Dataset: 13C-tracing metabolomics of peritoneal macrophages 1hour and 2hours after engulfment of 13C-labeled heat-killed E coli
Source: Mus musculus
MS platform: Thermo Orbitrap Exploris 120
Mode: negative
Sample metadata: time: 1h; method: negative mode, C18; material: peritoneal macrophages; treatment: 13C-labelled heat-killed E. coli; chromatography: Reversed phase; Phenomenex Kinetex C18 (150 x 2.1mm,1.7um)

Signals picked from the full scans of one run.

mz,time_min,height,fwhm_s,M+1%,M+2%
427.201,2.11,9.2e4,2,-,-
495.300,2.11,8.8e4,2,-,-
585.492,2.12,2.8e5,2,-,-
561.401,2.12,2.0e5,2,-,-
872.694,2.12,1.8e5,11,-,-
835.532,2.12,1.7e5,5,-,-
92.928,2.12,1.6e5,3,-,-
385.171,2.12,1.5e5,8,-,-
812.969,2.12,1.2e5,3,-,-
329.233,2.12,1.1e5,3,-,-
678.452,2.12,9.2e4,2,-,-
93.021,2.12,2.0e5,5,-,-
187.098,2.12,1.5e5,2,-,-
867.595,2.12,1.3e5,13,-,-
513.238,2.12,1.3e5,5,-,-
311.223,2.13,3.2e5,3,-,-
390.329,2.13,2.6e5,2,-,-
93.824,2.13,2.5e5,2,-,-
429.333,2.13,2.2e5,1,-,-
503.163,2.13,2.1e5,8,-,-
384.176,2.13,1.8e5,10,-,-
468.234,2.13,1.5e5,6,-,-
561.438,2.13,1.2e5,3,-,-
257.212,2.13,7.3e5,2,-,-
423.145,2.13,2.5e5,8,-,-
489.147,2.13,1.8e5,10,-,-
253.181,2.13,1.8e5,2,-,-
439.183,2.13,1.6e5,3,-,-
345.168,2.13,1.3e5,5,-,-
700.529,2.13,1.2e5,4,-,-
613.400,2.13,1.2e5,2,-,-
368.164,2.13,1.1e5,2,-,-
375.278,2.14,3.9e5,6,-,-
353.210,2.14,1.9e5,3,-,-
723.516,2.14,1.1e5,3,-,-
820.462,2.14,1.1e5,5,-,-
510.263,2.14,1.7e5,4,-,-
663.487,2.14,1.1e5,2,-,-
747.518,2.14,1.0e5,2,-,-
868.606,2.14,1.9e5,15,-,-
431.177,2.14,1.2e5,5,-,-
83.025,2.14,1.2e5,2,-,-
219.088,2.14,1.0e5,3,-,-
455.268,2.15,2.8e5,18,-,-
378.301,2.15,2.2e5,6,-,-
435.278,2.15,1.6e5,12,-,-
165.019,2.15,1.5e5,1,-,-
779.566,2.15,1.3e5,2,-,-
513.365,2.15,1.2e5,2,-,-
375.281,2.15,3.0e5,3,-,-
524.278,2.15,2.5e5,3,-,-
523.217,2.15,1.9e5,5,-,-
97.579,2.15,1.3e5,8,-,-
655.356,2.15,1.3e5,3,-,-
135.043,2.15,1.1e5,3,-,-
773.633,2.15,1.0e5,1,-,-
289.166,2.15,1.0e5,1,-,-
251.096,2.15,8.8e4,2,-,-
253.145,2.16,3.0e5,2,-,-
413.197,2.16,2.2e5,2,-,-
389.236,2.16,1.4e5,2,-,-
764.544,2.16,1.2e5,1,-,-
341.252,2.16,8.9e4,2,-,-
393.313,2.16,2.3e5,4,-,-
378.250,2.16,2.2e5,1,-,-
778.596,2.16,1.5e5,12,-,-
112.999,2.16,1.1e5,3,-,-
207.106,2.16,1.1e5,2,-,-
83.050,2.17,4.9e5,2,-,-
740.538,2.17,2.2e5,3,-,-
390.292,2.17,2.0e5,8,-,-
93.824,2.17,1.7e5,3,-,-
66.010,2.17,1.3e5,4,-,-
147.959,2.17,1.2e5,3,-,-
216.854,2.17,8.2e4,2,-,-
243.197,2.17,6.8e5,2,-,-
430.871,2.17,6.3e5,2,-,-
426.877,2.17,5.5e5,2,-,-
521.398,2.17,4.6e5,9,-,-
432.868,2.17,4.2e5,1,-,-
318.905,2.17,4.0e5,1,-,-
731.568,2.17,3.5e5,2,-,-
127.040,2.17,3.0e5,3,-,-
474.879,2.17,3.0e5,2,-,-
488.895,2.17,2.7e5,2,-,-
593.390,2.17,2.6e5,8,-,-
464.851,2.17,2.6e5,3,-,-
476.278,2.17,2.2e5,2,-,-
821.547,2.17,2.2e5,5,-,-
665.449,2.17,2.0e5,1,-,-
466.848,2.17,2.0e5,2,-,-
641.358,2.17,2.0e5,2,-,-
65.275,2.17,2.0e5,1,-,-
406.307,2.17,1.9e5,5,-,-
353.164,2.17,1.8e5,2,-,-
316.908,2.17,1.7e5,2,-,-
472.882,2.17,1.3e5,1,-,-
527.253,2.18,3.7e5,3,-,-
183.139,2.18,2.1e5,4,-,-
138.890,2.18,1.8e5,2,-,-
389.357,2.18,1.4e5,3,-,-
587.239,2.18,1.3e5,8,-,-
595.371,2.18,1.2e5,2,-,-
225.150,2.18,6.1e5,3,-,-
445.247,2.18,2.5e5,2,-,-
490.892,2.18,2.1e5,2,-,-
678.451,2.18,1.8e5,10,-,-
516.391,2.18,1.3e5,4,-,-
378.294,2.19,5.9e5,13,-,-
412.171,2.19,5.4e5,7,-,-
413.166,2.19,4.7e5,4,-,-
368.219,2.19,4.3e5,11,-,-
314.078,2.19,4.3e5,2,-,-
422.151,2.19,4.0e5,4,-,-
297.047,2.19,3.5e5,2,-,-
345.283,2.19,2.7e5,13,-,-
93.824,2.19,2.3e5,6,-,-
455.277,2.19,2.0e5,5,-,-
852.612,2.19,1.7e5,4,-,-
363.274,2.19,1.7e5,7,-,-
281.249,2.19,1.6e5,5,-,-
447.244,2.19,1.5e5,2,-,-
71.014,2.19,9.8e4,2,-,-
537.310,2.19,2.6e5,1,-,-
545.264,2.19,2.5e5,2,-,-
227.202,2.19,2.2e5,9,-,-
160.038,2.19,1.8e5,5,-,-
367.168,2.19,1.8e5,8,-,-
134.897,2.19,1.7e5,5,-,-
613.399,2.19,1.6e5,1,-,-
401.273,2.19,1.1e5,1,-,-
687.579,2.19,6.0e5,12,65,-
792.532,2.19,5.3e5,14,-,-
412.173,2.19,5.2e5,5,-,-
534.354,2.19,4.6e5,11,-,-
580.360,2.19,3.2e5,8,-,-
390.277,2.19,2.6e5,5,-,-
128.010,2.19,2.0e5,6,-,-
794.527,2.19,1.8e5,4,-,-
450.297,2.20,7.3e5,9,-,-
645.532,2.20,5.1e5,2,52,-
91.022,2.20,4.1e5,1,-,-
871.691,2.20,3.9e5,3,-,-
417.268,2.20,3.8e5,14,-,-
579.412,2.20,3.5e5,1,-,-
839.486,2.20,2.8e5,1,-,-
612.386,2.20,2.7e5,11,-,-
790.559,2.20,2.7e5,4,-,-
611.036,2.20,2.1e5,2,-,-
385.154,2.20,2.1e5,7,-,-
385.171,2.20,1.3e5,4,-,-
392.317,2.20,6.7e5,14,-,-
467.232,2.20,5.4e5,17,-,-
738.540,2.20,4.7e5,10,-,-
479.118,2.20,4.2e5,8,-,-
843.595,2.20,3.5e5,8,-,-
602.346,2.20,3.1e5,4,-,-
331.284,2.20,2.5e5,11,-,-
427.190,2.20,2.5e5,5,-,-
700.529,2.20,2.4e5,2,-,-
598.370,2.20,2.1e5,7,-,-
586.532,2.20,2.0e5,2,-,-
409.271,2.20,1.8e5,3,-,-
421.157,2.20,1.7e5,3,-,-
369.266,2.20,1.5e5,5,-,-
526.203,2.20,1.2e5,2,-,-
366.163,2.21,6.8e5,13,-,-
817.580,2.21,6.6e5,15,75,-
427.182,2.21,6.6e5,12,-,-
792.576,2.21,5.6e5,19,44,-
611.330,2.21,2.7e5,4,-,-
515.235,2.21,2.5e5,6,-,-
819.549,2.21,2.2e5,8,-,-
475.382,2.21,2.2e5,5,-,-
804.612,2.21,1.9e5,2,-,-
549.383,2.21,1.9e5,7,-,-
135.042,2.21,1.8e5,3,-,-
157.087,2.21,1.3e5,1,-,-
562.439,2.21,1.1e5,2,-,-
653.358,2.21,6.3e5,9,52,-
521.387,2.21,6.0e5,10,-,-
547.422,2.21,5.3e5,10,-,-
779.590,2.21,4.4e5,8,-,-
343.267,2.21,3.1e5,14,-,-
495.300,2.21,1.9e5,3,-,-
367.272,2.21,1.6e5,4,-,-
738.508,2.21,1.4e5,5,-,-
353.207,2.22,4.7e5,12,-,-
804.575,2.22,1.9e5,3,-,-
91.305,2.22,1.6e5,7,-,-
405.304,2.22,7.5e5,12,-,-
307.205,2.22,4.1e5,9,-,-
339.236,2.22,2.9e5,5,-,-
96.168,2.22,2.4e5,1,-,-
76.300,2.22,1.2e5,9,-,-
469.282,2.23,7.1e5,19,-,-
362.282,2.23,7.0e5,12,-,-
536.406,2.23,4.9e5,9,-,-
528.273,2.23,2.8e5,2,-,-
413.231,2.23,1.8e5,3,-,-
778.559,2.23,1.8e5,2,-,-
248.973,2.23,1.4e5,2,-,-
614.358,2.23,3.0e5,10,-,-
295.228,2.23,1.4e5,3,-,-
240.077,2.23,1.2e5,3,-,-
509.261,2.23,5.3e5,12,-,-
677.449,2.23,3.6e5,8,-,-
780.592,2.23,3.4e5,8,-,-
739.535,2.23,3.2e5,9,-,-
365.204,2.23,2.8e5,2,-,-
256.236,2.23,2.6e5,9,-,-
522.391,2.23,2.2e5,4,-,-
723.516,2.23,2.0e5,18,-,-
785.670,2.23,1.9e5,8,-,-
407.283,2.23,1.6e5,2,-,-
403.325,2.24,5.5e5,14,31,-
736.519,2.24,5.4e5,1,-,-
597.368,2.24,5.2e5,7,-,-
387.294,2.24,3.8e5,12,-,-
602.446,2.24,3.8e5,1,-,-
93.501,2.24,3.7e5,1,-,-
844.606,2.24,2.6e5,5,-,-
481.115,2.24,1.7e5,3,-,-
725.493,2.24,1.6e5,2,-,-
83.025,2.24,1.6e5,2,-,-
613.401,2.24,1.4e5,3,-,-
594.376,2.24,7.4e5,9,-,-
611.384,2.24,5.2e5,14,-,-
381.195,2.24,4.8e5,11,-,-
457.211,2.24,4.1e5,8,-,-
481.302,2.24,3.9e5,7,-,-
793.535,2.24,3.1e5,7,-,-
768.548,2.24,3.1e5,15,-,-
348.203,2.24,2.3e5,12,-,-
752.554,2.24,1.3e5,4,-,-
78.919,2.25,6.6e5,87,-,-
393.312,2.25,3.4e5,9,-,-
363.185,2.25,3.0e5,10,-,-
818.547,2.25,3.0e5,4,-,-
762.530,2.25,2.9e5,3,-,-
470.287,2.25,2.8e5,8,-,-
525.311,2.25,2.4e5,3,-,-
372.294,2.25,2.1e5,5,-,-
828.574,2.25,1.7e5,2,-,-
285.083,2.25,1.6e5,4,-,-
468.235,2.25,1.4e5,4,-,-
528.255,2.25,1.3e5,2,-,-
197.155,2.25,3.6e5,3,-,-
155.866,2.25,3.5e5,6,-,-
599.508,2.25,1.6e5,5,-,-
421.299,2.26,2.1e5,7,-,-
385.154,2.26,1.4e5,2,-,-
80.002,2.26,1.0e5,1,-,-
702.597,2.26,6.7e5,11,34,-
352.202,2.26,4.6e5,4,-,-
90.946,2.26,4.4e5,2,-,-
390.329,2.26,3.6e5,2,-,-
383.257,2.26,3.5e5,15,-,-
345.244,2.26,1.8e5,2,-,-
93.021,2.26,1.7e5,6,-,-
811.533,2.27,5.7e5,8,-,-
433.167,2.27,5.7e5,6,-,-
221.155,2.27,5.0e5,2,-,-
760.513,2.27,4.5e5,6,-,-
525.202,2.27,4.0e5,3,-,-
613.560,2.27,4.0e5,10,-,-
341.270,2.27,3.5e5,3,-,-
435.164,2.27,3.1e5,7,-,-
452.294,2.27,2.4e5,5,-,-
773.634,2.27,1.7e5,9,-,-
778.596,2.27,1.5e5,1,-,-
85.171,2.27,1.1e5,5,-,-
471.264,2.27,4.0e5,9,-,-
539.326,2.27,3.7e5,9,-,-
813.548,2.27,3.7e5,4,-,-
415.211,2.27,3.4e5,9,-,-
96.391,2.27,3.0e5,1,-,-
241.073,2.27,2.8e5,8,-,-
461.349,2.27,2.6e5,9,-,-
561.438,2.27,2.5e5,3,-,-
569.282,2.27,2.2e5,7,-,-
510.262,2.27,2.2e5,7,-,-
134.897,2.27,1.9e5,2,-,-
392.292,2.27,1.6e5,5,-,-
237.098,2.27,1.2e5,3,-,-
91.305,2.27,1.1e5,1,-,-
616.462,2.28,5.7e5,1,31,-
836.543,2.28,3.7e5,8,-,-
93.725,2.28,2.7e5,2,-,-
236.096,2.28,2.2e5,2,-,-
672.456,2.28,2.0e5,3,-,-
241.217,2.28,1.9e5,9,-,-
129.056,2.28,1.9e5,11,-,-
398.258,2.28,1.9e5,6,-,-
115.040,2.28,1.8e5,12,-,-
160.038,2.28,1.6e5,4,-,-
408.269,2.28,6.2e5,9,-,-
445.247,2.28,3.7e5,2,-,-
365.248,2.28,3.3e5,5,-,-
847.647,2.28,3.0e5,8,-,-
389.255,2.28,2.9e5,3,-,-
866.592,2.28,2.7e5,4,-,-
409.262,2.28,2.6e5,8,-,-
101.024,2.28,2.5e5,10,-,-
248.582,2.28,2.1e5,3,-,-
734.535,2.28,1.9e5,4,-,-
426.188,2.28,6.4e5,8,-,-
723.981,2.28,5.9e5,6,-,-
447.245,2.28,2.6e5,4,-,-
805.503,2.28,2.3e5,2,-,-
491.359,2.29,5.0e5,2,-,-
792.555,2.29,5.0e5,15,-,-
88.167,2.29,4.2e5,2,-,-
128.010,2.29,3.9e5,6,-,-
65.014,2.29,3.1e5,2,-,-
737.491,2.29,2.3e5,3,-,-
91.317,2.29,1.6e5,7,-,-
839.564,2.29,7.4e5,8,-,-
685.463,2.29,6.9e5,9,-,-
418.344,2.29,4.0e5,10,-,-
405.286,2.29,3.1e5,12,-,-
763.511,2.29,3.1e5,4,-,-
794.570,2.29,3.1e5,12,-,-
330.292,2.29,3.0e5,21,-,-
423.112,2.29,2.5e5,2,-,-
748.526,2.29,1.9e5,2,-,-
549.384,2.29,1.6e5,3,-,-
417.209,2.29,1.6e5,4,-,-
790.538,2.29,1.4e5,3,-,-
521.219,2.30,4.3e5,18,-,-
710.973,2.30,2.2e5,5,-,-
814.560,2.30,1.8e5,5,-,-
413.084,2.30,4.3e5,2,-,-
96.615,2.30,3.9e5,1,-,-
155.002,2.30,3.9e5,15,-,-
724.529,2.30,3.2e5,6,-,-
528.310,2.30,2.9e5,3,-,-
233.155,2.30,2.9e5,1,-,-
744.555,2.30,2.4e5,5,-,-
761.517,2.30,1.3e5,1,-,-
166.994,2.31,3.2e5,9,-,-
367.255,2.31,2.5e5,2,-,-
284.268,2.31,2.3e5,11,-,-
688.482,2.31,2.0e5,5,-,-
492.193,2.31,1.9e5,4,-,-
199.170,2.31,6.2e5,2,-,-
812.545,2.31,5.2e5,8,-,-
529.466,2.31,4.3e5,1,-,-
762.508,2.31,4.3e5,9,-,-
381.241,2.31,3.4e5,14,-,-
712.987,2.31,3.3e5,10,-,-
399.252,2.31,3.1e5,14,-,-
85.612,2.31,2.9e5,1,-,-
710.471,2.31,2.6e5,5,-,-
377.273,2.31,1.8e5,5,-,-
795.572,2.31,1.6e5,2,-,-
733.433,2.31,1.5e5,2,-,-
91.058,2.32,7.0e5,1,-,-
417.172,2.32,6.4e5,7,-,-
723.479,2.32,4.8e5,4,-,-
699.979,2.32,4.5e5,5,66,-
618.485,2.32,4.0e5,4,-,-
411.234,2.32,3.7e5,9,-,-
345.174,2.32,2.6e5,12,-,-
419.169,2.32,2.5e5,6,-,-
837.546,2.32,2.2e5,3,-,-
868.607,2.32,2.0e5,7,-,-
327.254,2.32,1.8e5,2,-,-
343.181,2.32,1.7e5,2,-,-
595.375,2.32,1.5e5,4,-,-
452.294,2.32,1.4e5,2,-,-
685.965,2.32,5.6e5,12,57,-
687.479,2.32,4.6e5,5,-,-
87.009,2.32,3.4e5,12,-,-
475.382,2.32,1.7e5,8,-,-
423.074,2.32,7.6e5,2,-,-
425.071,2.32,4.5e5,2,-,-
736.486,2.32,3.9e5,2,84,-
632.493,2.32,3.3e5,2,-,-
369.266,2.32,3.0e5,2,-,-
88.004,2.32,2.1e5,10,-,-
266.151,2.32,1.8e5,11,-,-
641.573,2.32,1.8e5,5,-,-
68.996,2.32,1.7e5,11,-,-
471.274,2.32,1.5e5,2,-,-
66.010,2.32,1.5e5,5,-,-
604.959,2.33,5.1e5,2,-,-
445.247,2.33,3.5e5,2,-,-
606.956,2.33,3.2e5,1,-,-
236.096,2.33,2.9e5,15,-,-
919.443,2.33,1.9e5,1,-,-
395.239,2.33,1.9e5,12,-,-
596.347,2.33,1.8e5,2,-,-
630.477,2.33,1.6e5,1,-,-
397.254,2.33,7.3e5,25,-,-
825.538,2.33,5.1e5,1,-,-
291.200,2.33,4.6e5,15,-,-
447.236,2.33,4.5e5,25,-,-
91.281,2.33,3.9e5,1,-,-
687.981,2.33,3.8e5,5,-,-
